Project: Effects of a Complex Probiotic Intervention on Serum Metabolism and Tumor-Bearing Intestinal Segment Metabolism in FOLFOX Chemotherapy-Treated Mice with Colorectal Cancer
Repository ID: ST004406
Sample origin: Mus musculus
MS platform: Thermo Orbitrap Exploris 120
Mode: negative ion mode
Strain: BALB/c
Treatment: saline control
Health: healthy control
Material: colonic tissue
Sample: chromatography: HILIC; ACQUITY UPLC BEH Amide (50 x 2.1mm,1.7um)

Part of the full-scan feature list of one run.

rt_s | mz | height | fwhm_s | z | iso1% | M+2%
267 | 476.957 | 2.7e5 | 9 | - | - | -
267 | 498.939 | 1.3e5 | 4 | - | - | -
267 | 662.155 | 1.3e5 | 6 | - | - | -
267 | 450.947 | 1.2e5 | 6 | - | - | -
268 | 364.967 | 1.3e6 | 4 | 1 | 8 | -
268 | 582.116 | 5.1e5 | 2 | - | - | -
268 | 273.001 | 3.8e5 | 5 | - | - | -
268 | 208.946 | 1.8e5 | 33 | - | - | -
268 | 328.905 | 1.1e5 | 12 | - | - | -
268 | 492.931 | 1.0e5 | 7 | - | - | -
268 | 254.899 | 3.3e5 | 10 | 1 | 13 | -
268 | 310.956 | 1.6e5 | 8 | - | - | -
268 | 388.064 | 1.1e5 | 4 | - | - | -
270 | 136.964 | 3.3e5 | 4 | - | - | -
270 | 347.001 | 2.7e5 | 11 | - | - | -
270 | 387.116 | 2.1e5 | 6 | - | - | -
270 | 224.989 | 1.1e5 | 8 | - | - | -
271 | 356.999 | 1.2e6 | 9 | 1 | 9 | -
271 | 258.985 | 3.6e5 | 4 | - | - | -
271 | 222.014 | 3.2e5 | 8 | - | - | -
271 | 379.928 | 2.9e5 | 7 | - | - | -
271 | 252.951 | 2.5e5 | 10 | - | - | -
271 | 415.002 | 2.2e5 | 8 | - | - | -
271 | 329.986 | 1.9e5 | 3 | - | - | -
271 | 395.902 | 1.8e5 | 8 | - | - | -
271 | 234.940 | 1.8e5 | 4 | - | - | -
271 | 416.964 | 1.5e5 | 8 | - | - | -
271 | 341.972 | 1.4e5 | 7 | - | - | -
271 | 312.918 | 1.4e5 | 10 | - | - | -
271 | 574.933 | 1.3e5 | 6 | - | - | -
271 | 498.965 | 1.3e5 | 6 | - | - | -
271 | 306.961 | 1.5e6 | 3 | - | - | -
271 | 237.988 | 1.3e6 | 8 | - | - | -
271 | 259.970 | 8.5e5 | 8 | - | - | -
271 | 252.941 | 3.9e5 | 12 | - | - | -
271 | 275.943 | 2.8e5 | 8 | - | - | -
271 | 477.906 | 2.5e5 | 7 | - | - | -
271 | 373.921 | 2.0e5 | 8 | - | - | -
271 | 493.880 | 1.7e5 | 7 | - | - | -
271 | 400.988 | 1.6e5 | 6 | - | - | -
